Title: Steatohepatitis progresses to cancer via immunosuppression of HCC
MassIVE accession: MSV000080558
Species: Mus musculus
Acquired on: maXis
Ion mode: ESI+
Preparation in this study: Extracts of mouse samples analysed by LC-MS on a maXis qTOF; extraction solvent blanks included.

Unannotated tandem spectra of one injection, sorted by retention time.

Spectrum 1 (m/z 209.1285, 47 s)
strong (>30%): 175.119 86.095 200.119
medium (5-30%): 209.132 197.132 176.119 116.069 130.095 84.044 112.091 201.128 87.100 188.000 120.079 174.049 124.090 147.110 147.892 110.078 173.969 198.131 147.075

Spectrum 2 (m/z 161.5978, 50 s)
strong (>30%): 120.082
medium (5-30%): 121.088 132.076 103.056 153.084 116.069 130.102
weak (<5%): 116.082 139.080 107.076 117.984 158.092 86.094 98.973

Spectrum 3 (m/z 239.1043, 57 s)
strong (>30%): 239.106 136.076 86.093 165.052 182.081 193.100
medium (5-30%): 147.114 129.105 201.122 173.125 194.106 84.079 211.122 110.068 130.082 123.046 217.085 231.117 127.086 233.130 98.027 88.038

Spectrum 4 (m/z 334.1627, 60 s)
strong (>30%): 316.165 229.114 159.092 217.084 180.139 86.093 201.125 205.119 116.070 216.097 200.142 228.130 170.095 189.080 317.026 104.053 288.175 129.102 171.076 138.057 143.078 130.058

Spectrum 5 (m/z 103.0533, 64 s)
strong (>30%): 103.053
medium (5-30%): 95.048
weak (<5%): 77.039 85.088

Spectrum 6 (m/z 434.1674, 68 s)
strong (>30%): 137.045
medium (5-30%): 269.089 152.057 432.248
weak (<5%): 166.085 138.045 267.135

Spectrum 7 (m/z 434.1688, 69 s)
strong (>30%): 137.045
medium (5-30%): 269.091 152.056 432.249
weak (<5%): 217.155 369.108 166.089

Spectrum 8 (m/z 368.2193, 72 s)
strong (>30%): 203.139 132.103
medium (5-30%): 157.135 204.145 166.086 217.082 86.095
weak (<5%): 120.079 185.132 240.060 204.036 203.071 251.148

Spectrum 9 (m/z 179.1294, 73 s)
strong (>30%): 86.094 84.079
medium (5-30%): 130.087 179.130 147.109 156.126 87.098 121.087 137.081 176.124 144.981 135.080 133.007 154.957 149.008 163.041 165.135
weak (<5%): 167.012 156.077

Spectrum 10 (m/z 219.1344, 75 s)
strong (>30%): 219.136 132.101 173.129
medium (5-30%): 86.095 201.121
weak (<5%): 98.973 175.118 133.101 110.070 103.040 128.053 155.091 177.006 172.129 136.074 120.079 104.050 140.986 87.091

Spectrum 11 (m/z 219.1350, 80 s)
strong (>30%): 219.135 132.101
medium (5-30%): 173.127 120.082 86.095 136.074 201.124
weak (<5%): 175.124 155.121 98.977 202.124 175.090 129.103 137.095 158.115 189.109 209.135 174.133 118.087 169.096 192.096 192.979

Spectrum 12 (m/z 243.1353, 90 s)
strong (>30%): 243.137 197.127 86.094 132.101 84.043
medium (5-30%): 175.119 143.119 129.102 84.079 130.089 83.056 186.123 235.149 87.098 110.072 116.067 147.080 236.144 132.072 127.081 156.082 171.113

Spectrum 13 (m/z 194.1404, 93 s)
strong (>30%): 86.094 194.141 175.120
medium (5-30%): 158.091 135.046 116.069 147.115 130.095 186.118 163.117 156.114 112.084 136.077
weak (<5%): 172.116 185.105 129.103 185.165 104.054 120.081 115.086 142.096 136.050

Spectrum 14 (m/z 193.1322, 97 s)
strong (>30%): 86.095 193.132 175.118
medium (5-30%): 87.096 120.080 163.119
weak (<5%): 116.069 176.127 158.091 130.069 130.091 185.105 112.086 84.079 133.064

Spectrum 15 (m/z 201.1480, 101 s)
strong (>30%): 86.095
medium (5-30%): 175.119 201.149 116.069 199.184
weak (<5%): 156.111 84.077 158.092 130.088 87.097

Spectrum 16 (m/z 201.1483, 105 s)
strong (>30%): 86.095 201.148 175.120
medium (5-30%): 87.099 130.097 156.114 158.093
weak (<5%): 177.115 199.179 84.077 116.071 120.080

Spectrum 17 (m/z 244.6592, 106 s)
strong (>30%): 147.113 130.086 86.094 84.079
medium (5-30%): 129.102 197.129 84.043 187.146 148.117 175.123 120.080 215.139 225.126 185.164 102.054
weak (<5%): 131.090 129.064 237.124 158.087 141.065 110.071 243.158

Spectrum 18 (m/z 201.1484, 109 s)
strong (>30%): 86.095 201.148 175.119
medium (5-30%): 158.092 156.114 87.098
weak (<5%): 130.098 116.070 199.181 185.105

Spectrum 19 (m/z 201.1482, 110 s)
strong (>30%): 86.095 201.148 175.120
medium (5-30%): 116.070 199.181 87.099
weak (<5%): 158.091 188.069 130.093 176.121

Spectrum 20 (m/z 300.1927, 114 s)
strong (>30%): 187.108 300.193 86.095
medium (5-30%): 213.161 188.112 185.166 211.145
weak (<5%): 183.147 116.071 136.076 203.138 201.122 175.119

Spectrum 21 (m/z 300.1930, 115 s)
strong (>30%): 187.109 300.194 86.095
medium (5-30%): 213.161 116.069 211.145 188.113 183.151 185.167 129.104 84.079 203.137 147.113 212.150 173.127 120.082 272.172
weak (<5%): 110.068 201.126 130.084 175.121 290.161

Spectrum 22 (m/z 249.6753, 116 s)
strong (>30%): 86.095 199.181 175.120
medium (5-30%): 227.176 200.184 87.098 158.093
weak (<5%): 116.071 185.102 130.097 136.077 228.180 140.081 120.080 176.122

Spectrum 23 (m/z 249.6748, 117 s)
strong (>30%): 86.095 199.182 175.119
medium (5-30%): 227.176 136.076 248.158 116.069 200.185 147.112 137.079 87.099
weak (<5%): 228.178 158.093 130.087 140.084 248.108 176.123

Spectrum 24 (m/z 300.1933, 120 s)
strong (>30%): 229.156 300.193 169.098
medium (5-30%): 86.095 141.103 230.161 183.149 132.101 187.108 129.101
weak (<5%): 136.076 185.166 147.114 120.081 197.127 213.161 175.123 199.179 281.157 170.098 229.095 84.078

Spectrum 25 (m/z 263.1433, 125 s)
strong (>30%): 120.080 263.143 104.052
medium (5-30%): 86.095 215.140 132.103 217.137
weak (<5%): 175.119 121.084 219.151 136.074 105.055 188.071 129.102 130.085

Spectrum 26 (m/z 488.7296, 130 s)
strong (>30%): 488.729 120.080
medium (5-30%): 276.134 424.700 245.187 347.174 343.209 255.147 86.095 458.238 486.262 177.101 272.171 187.107 425.199 175.119 453.212 121.083 129.067
weak (<5%): 215.141 229.159 136.074

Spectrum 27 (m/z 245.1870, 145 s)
strong (>30%): 245.187 86.095
medium (5-30%): 132.101 199.182
weak (<5%): 87.098

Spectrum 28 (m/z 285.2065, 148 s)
strong (>30%): 86.094 244.167 185.166 147.114 285.206 129.101 84.079 213.158
medium (5-30%): 120.079 130.085 226.156 251.154 87.098 272.174 199.182 156.083 267.143 186.168 198.132 248.972 249.098 110.071

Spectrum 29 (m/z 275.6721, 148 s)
strong (>30%): 120.080 86.095 235.120
medium (5-30%): 110.069 175.120 166.062 207.121 209.102 162.101 87.098 143.120 136.077 132.103 227.115
weak (<5%): 274.166 167.063 116.067 272.168 159.092 201.132 147.112 195.091

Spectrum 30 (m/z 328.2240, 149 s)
strong (>30%): 213.161 328.224 86.095 116.069
medium (5-30%): 274.154 185.166 229.154 214.163 311.162 120.080 231.170 129.103 215.138 196.134 100.075 136.074 175.119 167.157 110.070 326.200 326.699
weak (<5%): 87.099

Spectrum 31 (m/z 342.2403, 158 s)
strong (>30%): 229.155 342.240 227.177 86.095
medium (5-30%): 199.181 136.076 230.159 231.172 211.147 183.149
weak (<5%): 116.070 129.103 120.081 288.213 130.083

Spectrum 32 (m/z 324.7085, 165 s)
strong (>30%): 86.095 129.103 120.079 199.180
medium (5-30%): 204.133 110.070 324.709 147.112 84.079 130.086 275.172 227.179 192.066 308.674 191.116 146.060 295.179 175.121 116.070 323.159 233.167 183.150

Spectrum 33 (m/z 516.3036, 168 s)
strong (>30%): 203.103
medium (5-30%): 516.301 173.130 86.095 201.124 514.283 204.106 136.075 314.208 316.188 120.080 129.101 513.274 229.157
weak (<5%): 286.178 185.130 215.137 298.182 155.081 217.124 513.742 187.108

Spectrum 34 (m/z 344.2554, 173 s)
strong (>30%): 227.176 213.161 86.095 344.256 199.181 185.165
medium (5-30%): 342.240 231.172 228.180 245.187 214.165 211.143 186.168 200.186 183.149 120.080 132.101 84.079
weak (<5%): 229.156 87.098 118.084 246.188

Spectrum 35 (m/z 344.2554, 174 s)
strong (>30%): 227.176 86.095 344.256 199.181 213.160
medium (5-30%): 185.166 231.170 342.236 245.185 228.178 214.164 211.144 120.080 183.149 200.183 118.084
weak (<5%): 87.098 342.198 143.117 129.103 132.102 215.142

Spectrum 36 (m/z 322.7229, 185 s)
strong (>30%): 143.117 86.095 171.115
medium (5-30%): 130.084 129.101 120.078 147.115 260.196 187.148 322.723 144.124 175.122 182.080 84.079 215.137 227.173 159.093
weak (<5%): 290.177 261.161 306.210 172.120 185.072

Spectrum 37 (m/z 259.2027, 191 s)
strong (>30%): 259.204 160.133 86.095
medium (5-30%): 185.165 146.119 161.136 213.161
weak (<5%): 235.149 120.082 84.077 243.139 87.097 244.133 132.102 129.101 241.115 233.167 147.116 189.102 218.132 134.964 87.043

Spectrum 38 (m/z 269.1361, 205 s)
strong (>30%): 269.138
medium (5-30%): 202.107 252.088 115.039 129.103 259.154 239.166
weak (<5%): 143.092 253.181 209.124 254.151 257.050 235.130 141.127 207.085 219.104 102.090 253.147 132.093 144.120 183.033 121.083

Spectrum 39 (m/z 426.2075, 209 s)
strong (>30%): 180.102 305.189
medium (5-30%): 120.079 86.095 207.116 389.265 371.262 353.244 129.100 185.133 181.103 215.138 407.251 199.181 211.150 173.130 263.130 306.186 424.242 244.167 253.189 201.128

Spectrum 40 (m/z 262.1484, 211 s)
strong (>30%): 262.149
medium (5-30%): 122.031 81.069 216.143 173.131 239.875 119.087 178.060 222.115 233.167 110.069 223.069 259.196 171.077 186.982 120.080 158.163 165.025 230.157 245.154 227.051 153.090

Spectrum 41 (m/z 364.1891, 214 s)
strong (>30%): 364.189 336.189
medium (5-30%): 193.132 120.081 86.095 223.145 309.202 207.105 291.197 249.121 293.216 212.128 292.198 337.193 116.069 362.156 221.133 227.160 255.160 213.133 133.064 110.062

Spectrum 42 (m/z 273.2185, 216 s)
strong (>30%): 273.218 160.134 86.095
medium (5-30%): 199.182 161.133 227.178 120.083 255.160 218.086 79.052 117.058 261.794
weak (<5%): 257.136 219.877 248.059 263.178 123.080 148.075 264.113 85.027 154.069 225.227

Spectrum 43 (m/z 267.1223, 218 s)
strong (>30%): 267.121
medium (5-30%): 120.081 247.120 129.073 123.115 229.116 204.175 168.114 250.125 169.160 191.064 130.084 152.078 253.094 121.082 166.083 231.094 177.132 257.152 259.134 134.097 86.094

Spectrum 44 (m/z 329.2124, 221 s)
strong (>30%): 329.214 143.116 311.193
medium (5-30%): 254.200 147.117 197.131 283.215 299.176 101.068 309.205 311.299 131.086 265.251 253.196 292.197 215.142 86.095 121.099 120.082 183.116 272.148 275.199

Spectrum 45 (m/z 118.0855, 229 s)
strong (>30%): 118.087
medium (5-30%): 85.099 100.072

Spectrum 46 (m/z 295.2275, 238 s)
strong (>30%): 295.230 293.212 147.117 277.218 171.106 99.079 145.099 95.084 135.122 125.099 161.132 204.100 124.048 215.857 144.085 129.067 196.123 277.135 76.036 121.038 122.109 149.115

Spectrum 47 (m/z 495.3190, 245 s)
strong (>30%): 213.124
medium (5-30%): 184.075 86.096 120.079 493.282 184.132 214.120 136.078 277.219 116.069 492.249 190.088 493.319 214.166 272.173
weak (<5%): 110.066 451.170 493.797 478.247 284.087 380.260 238.109

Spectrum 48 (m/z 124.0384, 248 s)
strong (>30%): 124.038
weak (<5%): 78.035 80.048 120.983

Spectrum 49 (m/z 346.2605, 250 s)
strong (>30%): 346.261
medium (5-30%): 131.086 173.117 309.205 293.210 344.183 214.088 86.093 295.227 311.235 329.213 211.132 310.213 130.086 159.093 238.094 213.110 153.105 125.093 217.123 277.222 311.205

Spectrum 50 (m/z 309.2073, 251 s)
strong (>30%): 292.232 290.211 131.085 293.224 153.132 93.069 151.110 139.079 107.084 291.207 167.108 179.195 217.143 267.173 219.098 153.055 191.184 248.175 150.089 301.883 213.162 86.097

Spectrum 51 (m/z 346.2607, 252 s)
strong (>30%): 346.258 153.093 293.212 291.202 173.120 117.038 86.097
medium (5-30%): 327.215 267.202 309.207 188.078 344.194 147.080 288.131 273.182 97.095 311.234 203.113 84.078 231.147 318.143 122.106

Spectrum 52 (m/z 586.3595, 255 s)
strong (>30%): 343.167 586.362 229.155
medium (5-30%): 211.146 86.095 183.151 120.082 344.173 245.132 230.158 466.241
weak (<5%): 217.129 213.126 583.314 376.228 358.206 215.136 527.251 285.161 583.376 116.070 583.269

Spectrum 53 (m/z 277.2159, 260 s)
strong (>30%): 277.217
medium (5-30%): 107.085 241.195 135.116 271.834 198.135 119.083 133.102 260.132 272.017 273.118 95.056 79.053 124.061 135.056 253.179 150.138 85.097 175.150 81.065 142.125 154.122

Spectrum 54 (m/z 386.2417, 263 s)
strong (>30%): 371.260 353.252
medium (5-30%): 335.236 369.227 372.270 367.233 384.208 209.131 225.199 183.118 351.226 201.133 159.116 187.148 317.212 253.192 99.079 171.113 384.281 157.096 133.098 311.198

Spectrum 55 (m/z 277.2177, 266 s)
strong (>30%): 277.218
medium (5-30%): 105.069 230.116 216.145 215.114 79.053 135.112 102.055 149.090 163.119 257.193 123.117 198.141 267.180 99.075 145.106 95.090 207.139 149.124 186.149 239.163 245.074

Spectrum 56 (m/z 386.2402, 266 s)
strong (>30%): 386.237 369.248 351.232 371.264 126.023 384.290 225.195 261.228 253.188 370.255 333.220 147.117 254.190 353.247 169.096 269.158 271.201 171.107 289.219 131.085 159.082 243.135

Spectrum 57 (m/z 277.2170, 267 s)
strong (>30%): 277.217
medium (5-30%): 123.116 107.085 93.071 175.147 131.087 253.168 258.185 79.053 121.103 241.093 149.132 241.187 259.176 270.207 161.131 117.059
weak (<5%): 95.085 264.123 169.103 178.970 80.066

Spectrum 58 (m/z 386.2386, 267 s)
strong (>30%): 386.238 86.094 369.246 371.253 351.221 353.248 253.198 173.094 307.187 126.020 261.220 286.188 147.120 225.196 215.111 139.115 183.115 229.166 119.087 112.112 231.141 271.201

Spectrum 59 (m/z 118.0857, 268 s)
strong (>30%): 118.087
weak (<5%): 89.071

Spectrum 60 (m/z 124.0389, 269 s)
strong (>30%): 124.039
medium (5-30%): 123.055 124.089
weak (<5%): 123.849 123.967 123.024

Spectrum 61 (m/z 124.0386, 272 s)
strong (>30%): 124.038
medium (5-30%): 81.745

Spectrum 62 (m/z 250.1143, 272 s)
strong (>30%): 250.113 182.049 203.144
medium (5-30%): 134.044 195.048 157.100 167.027 165.022 204.151 173.050 175.145 185.129 231.110
weak (<5%): 184.043 153.027 193.086 202.113 241.076 238.044 161.077 205.989 216.065

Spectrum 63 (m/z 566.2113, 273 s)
strong (>30%): 543.194 445.228
medium (5-30%): 544.198 427.218 525.182 446.231 545.196 428.220 409.204 463.242 526.185 546.195
weak (<5%): 433.230 229.153 464.242 429.230 564.254 338.159 410.216
